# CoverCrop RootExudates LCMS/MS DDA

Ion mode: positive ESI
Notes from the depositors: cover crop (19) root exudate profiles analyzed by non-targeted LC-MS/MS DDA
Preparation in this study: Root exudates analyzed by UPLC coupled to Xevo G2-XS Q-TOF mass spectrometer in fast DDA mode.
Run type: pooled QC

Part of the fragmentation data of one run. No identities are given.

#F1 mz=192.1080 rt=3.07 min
	176.104[9]
	174.129[100]
	162.090[6]
	148.117[10]
	147.106[6]
	146.102[27]
	146.064[8]
	145.090[6]
	132.084[7]
	130.073[8]
	122.091[6]
	118.074[8]
	118.065[12]
	115.068[7]
	115.058[14]
	110.071[9]
	110.061[54]
	95.038[13]
	92.053[9]
	91.060[10]
	91.055[8]
	77.043[7]

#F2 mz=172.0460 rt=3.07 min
	156.081[10]
	154.065[42]
	144.085[44]
	144.078[18]
	130.069[10]
	130.060[11]
	128.072[14]
	128.063[40]
	127.061[24]
	127.054[49]
	126.046[12]
	117.073[73]
	116.071[13]
	116.050[15]
	115.062[30]
	115.054[29]
	104.051[91]
	96.049[10]
	94.030[100]
	91.056[13]
	71.929[37]
	62.987[14]

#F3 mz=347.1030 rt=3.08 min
	301.126[12]
	290.138[17]
	266.119[12]
	265.097[12]
	243.086[29]
	231.101[20]
	215.056[51]
	188.071[43]
	185.028[14]
	175.131[23]
	175.113[20]
	174.069[21]
	174.058[100]
	173.074[19]
	158.088[12]
	141.099[13]
	133.068[11]
	130.099[22]
	127.074[21]
	126.054[15]
	98.093[19]
	81.077[13]

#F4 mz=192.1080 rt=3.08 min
	177.123[9]
	177.109[4]
	176.108[8]
	175.133[6]
	175.123[9]
	174.130[100]
	162.092[9]
	159.106[5]
	148.113[5]
	147.089[4]
	146.097[17]
	137.096[4]
	136.087[5]
	133.054[4]
	133.016[3]
	132.085[4]
	130.066[4]
	118.065[4]
	110.063[19]
	110.055[9]
	104.059[4]
	91.056[9]

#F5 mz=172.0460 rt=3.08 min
	156.092[11]
	154.063[11]
	145.071[10]
	144.082[30]
	143.080[11]
	130.066[27]
	129.032[23]
	128.050[17]
	127.055[50]
	117.069[41]
	117.053[10]
	116.063[11]
	116.054[11]
	116.050[22]
	115.053[31]
	112.956[13]
	105.034[11]
	104.050[49]
	103.056[26]
	94.030[100]
	89.941[12]
	71.935[11]

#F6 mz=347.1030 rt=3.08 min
	329.153[5]
	312.102[5]
	301.139[6]
	266.093[4]
	248.095[10]
	243.086[15]
	236.137[4]
	203.053[5]
	190.995[5]
	188.073[5]
	175.136[8]
	175.122[27]
	174.056[100]
	173.086[12]
	158.044[5]
	157.114[7]
	146.062[7]
	130.100[4]
	116.070[8]
	112.090[5]
	99.053[4]
	98.098[7]

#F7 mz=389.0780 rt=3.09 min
	372.201[2]
	372.184[3]
	371.203[3]
	371.104[7]
	354.204[4]
	343.097[3]
	338.136[2]
	331.066[19]
	299.119[4]
	285.063[34]
	274.094[6]
	273.094[43]
	216.058[9]
	215.052[100]
	205.102[3]
	197.048[3]
	197.039[5]
	179.031[8]
	174.151[3]
	163.051[2]
	100.111[3]
	85.075[3]

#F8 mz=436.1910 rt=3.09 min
	419.214[16]
	418.224[20]
	418.208[100]
	401.206[7]
	400.216[16]
	400.198[46]
	382.207[5]
	382.189[6]
	353.761[4]
	314.078[5]
	273.044[4]
	244.156[12]
	233.106[3]
	226.145[18]
	208.132[12]
	191.131[3]
	190.124[51]
	144.065[4]
	112.110[4]
	108.087[11]
	108.079[16]
	108.046[20]

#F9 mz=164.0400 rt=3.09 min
	149.048[100]
	148.038[5]
	147.046[54]
	146.061[22]
	136.076[10]
	128.048[6]
	121.055[22]
	121.033[11]
	121.026[13]
	119.049[7]
	118.072[6]
	118.063[10]
	117.061[10]
	103.053[10]
	94.064[8]
	93.058[27]
	93.041[4]
	92.060[8]
	91.056[100]
	81.063[4]
	77.039[13]
	65.034[5]

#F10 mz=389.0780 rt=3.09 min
	345.227[3]
	344.101[3]
	343.108[3]
	331.063[4]
	308.114[4]
	299.112[5]
	287.955[8]
	286.078[3]
	286.063[4]
	285.059[61]
	274.095[6]
	273.097[68]
	271.043[5]
	224.025[3]
	216.062[6]
	215.054[100]
	197.049[3]
	197.039[6]
	169.052[5]
	112.994[3]
	81.075[3]
	81.040[3]

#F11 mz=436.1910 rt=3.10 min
	419.214[26]
	418.209[100]
	401.203[5]
	400.197[32]
	382.187[12]
	245.163[4]
	244.160[7]
	244.150[6]
	226.153[5]
	226.143[8]
	208.136[21]
	191.126[7]
	190.124[40]
	144.067[7]
	126.061[5]
	126.053[3]
	112.122[3]
	112.113[5]
	108.082[54]
	108.049[19]
	108.043[12]
	96.047[4]

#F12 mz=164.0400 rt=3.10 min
	150.052[7]
	149.047[100]
	148.048[13]
	147.067[12]
	147.044[44]
	146.060[40]
	128.048[8]
	121.058[12]
	121.052[11]
	121.031[25]
	120.039[9]
	119.049[14]
	118.072[9]
	118.065[8]
	117.068[7]
	117.060[21]
	103.052[7]
	93.058[27]
	93.033[9]
	92.055[8]
	91.054[93]
	77.041[9]

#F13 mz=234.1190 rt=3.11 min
	205.117[7]
	190.085[5]
	189.125[5]
	175.106[6]
	162.102[4]
	162.093[10]
	153.080[6]
	153.073[13]
	152.071[100]
	147.083[4]
	146.099[9]
	136.038[4]
	135.057[9]
	134.095[4]
	134.057[7]
	120.083[4]
	108.092[4]
	107.078[8]
	107.061[4]
	106.064[8]
	83.090[5]
	83.086[6]

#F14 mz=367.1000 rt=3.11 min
	350.191[23]
	332.118[25]
	321.138[17]
	321.122[70]
	308.023[15]
	285.109[18]
	277.105[60]
	277.095[24]
	268.118[27]
	254.043[15]
	233.070[50]
	189.043[58]
	157.058[40]
	157.051[100]
	145.066[17]
	145.018[15]
	129.057[19]
	124.075[18]
	124.041[15]
	122.067[21]
	110.064[28]
	87.045[15]

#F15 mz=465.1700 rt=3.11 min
	465.164[94]
	448.189[58]
	447.199[34]
	430.077[27]
	408.200[50]
	407.188[59]
	368.211[35]
	361.154[43]
	332.169[46]
	318.184[37]
	317.122[30]
	317.089[100]
	305.158[31]
	263.054[39]
	260.106[28]
	250.101[72]
	249.039[33]
	223.062[47]
	174.151[35]
	147.026[29]
	145.057[76]
	130.067[32]

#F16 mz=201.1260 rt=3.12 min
	186.043[22]
	175.033[100]
	174.055[2]
	158.072[4]
	158.058[3]
	158.048[15]
	148.027[2]
	143.059[4]
	131.061[29]
	130.052[2]
	128.064[2]
	124.899[2]
	120.050[3]
	120.045[2]
	117.065[2]
	112.111[2]
	104.048[2]
	100.116[2]
	83.088[4]
	72.084[4]
	55.060[1]
	55.052[1]

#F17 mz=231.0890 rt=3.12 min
	214.091[45]
	202.130[61]
	186.125[51]
	185.095[42]
	173.108[51]
	172.073[99]
	163.069[58]
	160.112[52]
	159.110[42]
	158.073[47]
	158.065[52]
	157.071[100]
	153.084[41]
	150.063[69]
	143.055[52]
	134.094[42]
	133.051[55]
	128.061[80]
	117.070[50]
	106.067[45]
	103.054[59]
	91.056[56]

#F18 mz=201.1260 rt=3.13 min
	187.049[3]
	186.042[53]
	175.040[43]
	175.032[100]
	174.062[2]
	173.092[2]
	168.058[2]
	159.088[2]
	158.048[42]
	157.075[4]
	143.059[2]
	133.077[3]
	131.061[35]
	118.075[2]
	113.121[2]
	105.075[3]
	100.112[3]
	92.052[3]
	90.056[3]
	90.043[2]
	83.087[7]
	72.080[4]

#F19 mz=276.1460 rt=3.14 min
	246.046[17]
	214.122[24]
	201.054[100]
	195.082[29]
	194.086[57]
	189.109[32]
	189.103[17]
	187.100[17]
	186.131[45]
	175.153[23]
	168.070[27]
	156.140[66]
	154.126[20]
	148.075[19]
	146.071[22]
	129.019[27]
	121.088[86]
	120.078[17]
	101.065[29]
	101.059[94]
	83.090[21]
	81.073[26]

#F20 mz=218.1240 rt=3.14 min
	202.050[65]
	200.073[9]
	174.055[10]
	172.113[12]
	160.038[12]
	159.032[39]
	146.065[8]
	144.089[7]
	137.085[9]
	137.066[9]
	136.943[8]
	136.077[100]
	136.053[7]
	132.048[12]
	131.040[8]
	118.071[10]
	116.059[8]
	109.076[9]
	107.050[7]
	95.065[8]
	94.064[27]
	91.059[21]

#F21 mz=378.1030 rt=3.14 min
	332.155[21]
	332.104[25]
	315.108[21]
	296.117[100]
	296.080[34]
	269.092[51]
	266.115[23]
	241.110[57]
	231.084[21]
	200.073[26]
	192.152[33]
	187.061[23]
	186.073[22]
	185.073[45]
	177.112[23]
	171.090[28]
	170.090[23]
	162.052[30]
	158.059[21]
	130.055[30]
	84.051[21]
	84.042[23]

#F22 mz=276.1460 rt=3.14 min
	259.145[14]
	246.046[18]
	241.104[14]
	201.049[100]
	195.093[16]
	194.089[15]
	194.082[49]
	188.117[25]
	176.070[24]
	156.138[42]
	148.085[13]
	148.075[17]
	147.075[15]
	144.052[17]
	143.092[12]
	134.122[11]
	134.094[18]
	121.089[39]
	120.080[17]
	101.069[17]
	101.065[49]
	101.058[43]

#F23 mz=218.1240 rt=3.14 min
	218.125[8]
	202.051[89]
	200.032[9]
	187.037[8]
	174.130[11]
	170.047[9]
	165.068[8]
	160.041[17]
	159.037[17]
	158.100[8]
	144.074[9]
	144.057[7]
	137.076[32]
	137.067[10]
	136.078[100]
	130.070[10]
	117.063[8]
	109.080[10]
	96.044[8]
	95.060[15]
	91.053[12]
	77.040[8]

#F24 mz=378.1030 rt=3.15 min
	360.194[40]
	320.150[58]
	317.198[60]
	296.129[100]
	291.093[32]
	278.102[35]
	277.097[36]
	269.090[43]
	260.088[48]
	219.063[34]
	214.093[35]
	204.090[36]
	186.051[36]
	185.083[39]
	178.122[31]
	176.096[65]
	174.149[31]
	162.059[53]
	134.062[49]
	130.050[32]
	114.059[32]
	111.080[33]

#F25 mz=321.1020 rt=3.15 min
	298.214[5]
	275.175[5]
	258.056[9]
	240.082[10]
	239.113[7]
	229.092[16]
	229.082[19]
	221.048[5]
	211.075[57]
	201.094[9]
	193.070[12]
	185.061[6]
	175.043[5]
	167.097[14]
	167.086[100]
	165.069[11]
	157.105[7]
	149.023[5]
	129.077[6]
	129.069[11]
	120.083[7]
	76.042[7]

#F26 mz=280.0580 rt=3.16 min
	262.148[16]
	262.138[23]
	221.082[43]
	220.147[25]
	202.062[24]
	202.050[71]
	201.050[49]
	201.041[22]
	199.071[100]
	198.111[19]
	194.158[21]
	190.160[26]
	182.117[31]
	181.060[19]
	178.069[17]
	177.061[19]
	175.065[25]
	145.029[18]
	135.058[24]
	134.098[20]
	110.101[18]
	100.040[78]

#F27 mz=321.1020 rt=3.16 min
	304.196[10]
	303.146[6]
	276.090[6]
	255.154[8]
	240.089[8]
	236.067[7]
	229.093[31]
	229.080[16]
	220.094[7]
	211.075[68]
	201.091[11]
	193.067[6]
	192.095[6]
	177.064[6]
	176.074[10]
	167.085[100]
	165.075[10]
	164.039[7]
	152.067[11]
	129.075[8]
	129.068[17]
	123.087[6]

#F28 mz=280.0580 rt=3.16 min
	264.159[22]
	262.145[34]
	202.060[18]
	202.052[53]
	202.043[27]
	201.052[19]
	201.041[13]
	199.079[100]
	199.070[51]
	190.158[42]
	182.120[14]
	181.076[19]
	181.062[30]
	179.099[31]
	177.069[28]
	175.061[15]
	174.059[12]
	153.075[26]
	153.065[20]
	152.106[13]
	149.027[15]
	100.040[75]

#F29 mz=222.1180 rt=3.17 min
	186.131[23]
	176.152[18]
	176.142[29]
	161.126[14]
	161.119[18]
	149.025[38]
	146.096[13]
	141.066[66]
	137.086[62]
	134.101[18]
	134.094[23]
	123.062[41]
	123.052[41]
	122.061[11]
	121.031[15]
	120.082[100]
	119.073[72]
	118.067[53]
	95.062[11]
	79.056[13]
	77.044[16]
	77.039[21]

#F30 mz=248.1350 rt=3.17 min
	230.091[11]
	189.143[18]
	167.093[12]
	167.086[12]
	166.087[100]
	163.099[35]
	163.053[13]
	149.076[10]
	149.070[24]
	148.077[34]
	148.039[10]
	146.106[9]
	146.098[9]
	146.026[7]
	145.091[12]
	135.111[15]
	135.102[51]
	134.104[17]
	134.096[21]
	120.081[30]
	95.065[13]
	91.053[10]

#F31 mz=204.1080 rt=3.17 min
	187.042[13]
	186.128[11]
	185.996[7]
	162.129[14]
	160.119[22]
	160.109[12]
	159.044[9]
	147.098[10]
	146.096[100]
	145.084[6]
	145.076[20]
	144.075[17]
	132.080[10]
	131.074[12]
	130.067[15]
	129.070[7]
	128.049[6]
	120.077[6]
	107.072[19]
	105.072[9]
	103.057[9]
	91.059[13]

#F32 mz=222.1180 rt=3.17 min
	186.134[24]
	186.125[12]
	176.142[35]
	149.023[29]
	146.100[13]
	141.066[31]
	138.089[12]
	137.084[75]
	134.095[29]
	123.055[72]
	122.063[41]
	122.055[14]
	121.085[14]
	121.028[13]
	120.082[100]
	119.074[95]
	118.065[61]
	95.062[13]
	95.057[12]
	93.074[13]
	91.053[14]
	77.040[25]

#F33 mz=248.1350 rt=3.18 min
	189.031[6]
	174.094[6]
	167.086[7]
	167.074[6]
	166.089[100]
	163.099[32]
	163.052[16]
	160.115[5]
	149.084[6]
	149.073[15]
	148.081[15]
	148.073[13]
	146.094[11]
	145.087[8]
	139.128[5]
	135.104[56]
	134.097[27]
	120.086[12]
	110.057[5]
	107.081[6]
	107.063[13]
	95.063[6]

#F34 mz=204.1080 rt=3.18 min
	186.133[8]
	161.074[10]
	160.117[11]
	160.109[7]
	160.077[7]
	158.066[8]
	147.103[7]
	147.056[9]
	146.097[100]
	145.080[10]
	145.035[9]
	144.079[6]
	132.078[18]
	131.078[12]
	131.060[8]
	130.066[8]
	130.036[7]
	118.061[6]
	117.055[12]
	108.082[6]
	107.071[9]
	77.037[7]

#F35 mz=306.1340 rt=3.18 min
	285.091[2]
	270.206[2]
	248.237[3]
	241.160[2]
	225.101[4]
	224.113[6]
	224.092[100]
	207.150[2]
	207.088[3]
	206.082[20]
	189.085[2]
	189.073[2]
	180.103[2]
	178.087[10]
	163.060[2]
	160.079[7]
	134.091[3]
	115.061[2]
	112.113[2]
	107.087[4]
	107.073[4]
	106.064[2]

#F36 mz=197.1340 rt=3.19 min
	169.090[16]
	168.084[15]
	150.097[13]
	142.068[15]
	135.080[13]
	124.111[15]
	121.060[21]
	115.093[12]
	115.084[20]
	108.086[12]
	99.106[17]
	97.076[52]
	83.086[12]
	83.051[28]
	81.072[14]
	80.055[23]
	80.048[20]
	79.054[16]
	70.068[100]
	70.062[60]
	55.061[14]
	55.022[12]

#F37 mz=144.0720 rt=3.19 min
	142.074[12]
	130.077[6]
	129.074[7]
	129.065[12]
	128.056[11]
	128.049[12]
	127.055[27]
	117.072[13]
	117.060[34]
	116.063[6]
	116.054[40]
	116.046[23]
	115.055[100]
	109.005[6]
	101.036[6]
	91.060[7]
	91.053[20]
	90.048[7]
	89.040[30]
	77.039[31]
	66.053[23]
	62.993[14]

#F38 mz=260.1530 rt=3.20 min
	243.180[31]
	242.178[54]
	242.169[18]
	215.066[19]
	210.157[13]
	184.110[15]
	179.116[32]
	179.082[27]
	178.089[100]
	174.057[13]
	162.095[14]
	161.076[14]
	160.100[26]
	143.091[16]
	133.074[14]
	132.080[16]
	128.068[29]
	120.081[24]
	117.070[17]
	112.121[23]
	101.014[22]
	99.049[16]

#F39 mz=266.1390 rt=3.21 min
	221.140[9]
	221.059[25]
	206.151[20]
	178.092[19]
	166.086[14]
	164.107[11]
	163.049[69]
	152.075[34]
	151.100[8]
	149.027[100]
	144.102[8]
	140.073[12]
	139.087[14]
	139.073[58]
	138.055[14]
	136.075[8]
	122.109[8]
	122.029[8]
	121.105[11]
	120.080[11]
	96.085[12]
	94.027[9]

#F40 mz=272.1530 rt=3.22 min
	226.042[18]
	213.113[34]
	202.061[11]
	190.088[15]
	172.094[12]
	168.103[17]
	152.080[10]
	151.075[31]
	133.065[12]
	130.092[27]
	130.084[20]
	126.093[15]
	123.082[48]
	112.077[42]
	109.068[22]
	105.071[15]
	100.043[13]
	99.046[100]
	95.084[20]
	85.066[12]
	83.090[13]
	81.072[17]

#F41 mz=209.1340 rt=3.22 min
	167.089[2]
	165.058[3]
	148.058[3]
	146.064[3]
	146.031[2]
	133.098[2]
	131.064[2]
	128.090[3]
	128.064[3]
	127.087[40]
	127.052[69]
	122.063[4]
	120.095[2]
	120.085[3]
	110.078[3]
	109.076[100]
	107.070[2]
	94.061[2]
	93.069[2]
	91.056[2]
	82.071[3]
	82.065[4]

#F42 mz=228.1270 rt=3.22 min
	201.052[31]
	196.092[28]
	182.098[21]
	170.077[32]
	169.081[50]
	168.056[100]
	152.121[28]
	145.073[19]
	143.056[24]
	140.060[24]
	130.062[19]
	129.046[33]
	128.056[25]
	109.073[22]
	100.938[21]
	100.041[27]
	97.067[28]
	94.070[24]
	89.948[27]
	85.029[20]
	82.026[27]
	81.069[30]

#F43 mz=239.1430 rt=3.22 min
	222.154[15]
	221.136[16]
	194.129[29]
	179.163[18]
	176.108[27]
	167.046[17]
	163.003[67]
	161.110[35]
	157.101[57]
	145.012[19]
	139.089[100]
	138.133[14]
	136.113[24]
	136.075[23]
	128.070[14]
	124.080[16]
	123.028[18]
	118.074[13]
	95.083[11]
	94.065[22]
	94.014[15]
	70.067[19]

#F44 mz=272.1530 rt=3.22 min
	228.041[11]
	226.048[18]
	213.110[28]
	212.178[11]
	212.168[10]
	202.060[19]
	172.103[10]
	169.089[11]
	153.097[11]
	151.078[17]
	137.060[16]
	132.041[11]
	130.089[30]
	123.088[21]
	123.081[38]
	113.066[10]
	112.112[26]
	112.083[10]
	112.075[24]
	105.071[21]
	99.045[100]
	95.089[29]

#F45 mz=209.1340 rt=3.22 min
	191.138[3]
	175.090[3]
	166.072[2]
	166.050[3]
	164.050[3]
	149.107[6]
	141.025[3]
	140.082[3]
	135.099[3]
	132.047[3]
	129.070[3]
	128.100[5]
	128.048[3]
	127.088[28]
	127.051[100]
	110.081[7]
	110.073[3]
	109.077[100]
	108.047[3]
	107.067[4]
	84.082[3]
	82.069[8]

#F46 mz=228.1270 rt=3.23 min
	212.104[21]
	200.031[16]
	187.067[24]
	183.079[23]
	172.100[19]
	170.082[27]
	170.073[19]
	169.076[55]
	169.061[36]
	168.065[24]
	168.057[100]
	156.102[17]
	143.076[19]
	142.049[41]
	141.040[16]
	130.066[24]
	129.076[19]
	128.051[24]
	128.037[77]
	82.029[27]
	81.073[27]
	67.056[22]

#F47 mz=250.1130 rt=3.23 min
	232.143[8]
	232.134[5]
	204.142[9]
	186.130[19]
	169.051[5]
	168.069[12]
	158.124[13]
	158.114[8]
	150.069[4]
	150.054[7]
	148.075[5]
	136.050[7]
	135.108[7]
	135.045[84]
	107.048[50]
	106.065[36]
	98.103[8]
	98.096[23]
	91.054[100]
	82.068[4]
	81.071[20]
	79.054[37]

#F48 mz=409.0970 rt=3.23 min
	333.075[16]
	298.049[14]
	298.034[18]
	289.090[18]
	288.068[13]
	287.066[50]
	269.056[16]
	266.183[19]
	261.086[13]
	259.070[37]
	243.078[69]
	242.076[21]
	241.062[81]
	235.083[14]
	229.066[22]
	216.087[14]
	215.082[100]
	194.086[15]
	178.053[15]
	177.066[37]
	162.058[18]
	162.035[24]

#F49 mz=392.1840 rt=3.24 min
	375.262[58]
	374.203[54]
	352.129[43]
	351.150[51]
	347.181[94]
	316.121[65]
	311.090[55]
	305.171[100]
	274.109[42]
	257.062[57]
	222.994[71]
	204.047[48]
	199.091[55]
	196.146[53]
	193.084[43]
	191.059[54]
	175.160[43]
	154.976[53]
	149.138[44]
	148.119[62]
	100.117[87]
	70.065[69]

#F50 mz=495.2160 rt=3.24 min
	479.158[48]
	478.246[51]
	477.192[61]
	460.259[43]
	415.142[74]
	369.101[35]
	342.146[85]
	334.170[56]
	317.089[41]
	267.133[65]
	236.943[51]
	231.030[37]
	224.090[47]
	221.057[36]
	218.114[36]
	213.139[37]
	212.043[42]
	206.054[100]
	192.057[35]
	114.095[36]
	112.121[35]
	77.043[41]

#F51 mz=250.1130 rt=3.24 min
	232.137[4]
	204.136[8]
	187.133[4]
	186.127[29]
	159.121[4]
	158.121[4]
	150.063[4]
	136.048[7]
	135.044[100]
	129.071[3]
	116.112[3]
	107.070[4]
	107.049[55]
	106.073[6]
	106.065[21]
	98.098[28]
	96.078[3]
	91.055[44]
	82.064[4]
	81.070[13]
	79.055[44]
	77.041[4]

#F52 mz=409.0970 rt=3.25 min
	333.072[17]
	298.036[14]
	287.066[45]
	283.123[14]
	266.185[40]
	261.090[14]
	259.069[14]
	243.079[44]
	243.069[19]
	242.065[20]
	241.069[67]
	241.057[45]
	229.068[38]
	229.056[16]
	215.080[100]
	200.079[14]
	189.069[14]
	177.072[15]
	162.044[45]
	162.034[19]
	127.076[16]
	105.040[14]

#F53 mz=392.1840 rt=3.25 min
	347.177[41]
	319.120[38]
	313.123[42]
	310.129[50]
	291.107[50]
	287.107[48]
	249.145[100]
	249.136[67]
	246.094[73]
	243.118[39]
	234.123[60]
	229.996[63]
	215.061[44]
	197.064[67]
	183.059[40]
	156.137[40]
	152.070[44]
	143.069[44]
	136.083[44]
	134.119[40]
	120.080[100]
	98.101[37]

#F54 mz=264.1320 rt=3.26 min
	247.148[37]
	246.163[15]
	246.151[22]
	218.127[50]
	190.087[25]
	183.047[15]
	182.083[16]
	165.057[19]
	165.028[20]
	149.024[22]
	148.074[22]
	134.099[65]
	125.037[17]
	124.044[38]
	124.037[49]
	123.118[17]
	123.055[100]
	122.061[47]
	117.088[21]
	108.042[18]
	95.068[21]
	93.071[16]

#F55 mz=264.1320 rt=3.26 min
	246.147[49]
	236.102[16]
	183.129[23]
	183.077[20]
	183.039[34]
	182.102[19]
	180.088[18]
	166.055[16]
	165.067[19]
	165.027[22]
	149.022[27]
	148.037[18]
	136.077[18]
	136.041[15]
	134.064[19]
	124.039[44]
	123.056[100]
	123.049[43]
	122.066[19]
	122.059[32]
	108.046[49]
	79.054[16]

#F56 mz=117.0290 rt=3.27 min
	115.056[4]
	91.061[4]
	91.054[27]
	90.047[42]
	89.039[100]
	77.038[3]
	63.024[2]

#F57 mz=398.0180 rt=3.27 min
	358.029[13]
	358.012[8]
	357.018[100]
	340.114[8]
	339.108[49]
	329.032[6]
	313.029[8]
	313.014[6]
	311.012[11]
	309.159[8]
	303.125[7]
	298.155[7]
	251.094[23]
	251.078[7]
	250.094[7]
	250.083[25]
	232.074[7]
	229.076[6]
	205.048[6]
	204.081[32]
	165.051[7]
	112.112[9]

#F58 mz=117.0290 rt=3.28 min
	115.056[5]
	91.054[33]
	90.046[48]
	89.039[100]
	77.038[3]
	63.024[1]

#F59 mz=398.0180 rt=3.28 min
	381.112[4]
	358.033[8]
	358.019[6]
	357.020[100]
	340.108[8]
	339.124[11]
	339.107[39]
	313.027[5]
	311.011[9]
	309.159[5]
	295.087[6]
	251.101[5]
	251.088[17]
	250.089[19]
	250.076[7]
	232.069[9]
	205.055[5]
	204.080[11]
	199.181[6]
	174.137[5]
	135.062[4]
	112.112[6]

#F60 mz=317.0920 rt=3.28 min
	300.137[13]
	271.133[15]
	236.091[90]
	235.105[11]
	234.084[13]
	218.124[20]
	218.092[24]
	217.957[11]
	216.999[17]
	206.081[13]
	201.037[18]
	190.095[29]
	190.084[11]
	189.085[11]
	189.006[100]
	186.079[11]
	183.102[17]
	149.022[20]
	145.017[18]
	139.078[15]
	132.080[11]
	104.030[11]

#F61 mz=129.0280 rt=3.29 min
	127.051[2]
	112.106[2]
	104.043[1]
	103.054[42]
	103.043[10]
	102.047[100]
	101.049[3]
	101.039[8]
	90.043[1]
	78.048[4]
	78.043[4]
	78.035[1]
	77.039[20]
	76.040[4]
	76.034[5]
	76.029[7]
	74.016[3]

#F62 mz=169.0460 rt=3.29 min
	155.070[7]
	154.029[19]
	142.069[10]
	142.061[5]
	141.077[6]
	141.056[16]
	140.050[8]
	129.057[49]
	128.072[6]
	128.057[20]
	128.049[40]
	127.045[7]
	126.044[8]
	126.029[14]
	115.060[66]
	115.053[100]
	102.048[11]
	101.039[50]
	78.043[5]
	77.038[8]
	75.020[7]
	68.057[5]

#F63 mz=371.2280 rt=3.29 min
	354.194[6]
	311.155[5]
	271.104[4]
	244.216[9]
	228.163[10]
	227.171[10]
	211.153[10]
	210.150[100]
	209.171[4]
	189.145[16]
	189.134[9]
	182.157[26]
	178.122[4]
	172.112[5]
	149.029[4]
	140.071[6]
	128.071[17]
	112.110[4]
	111.043[8]
	103.039[5]
	100.110[7]
	83.088[5]
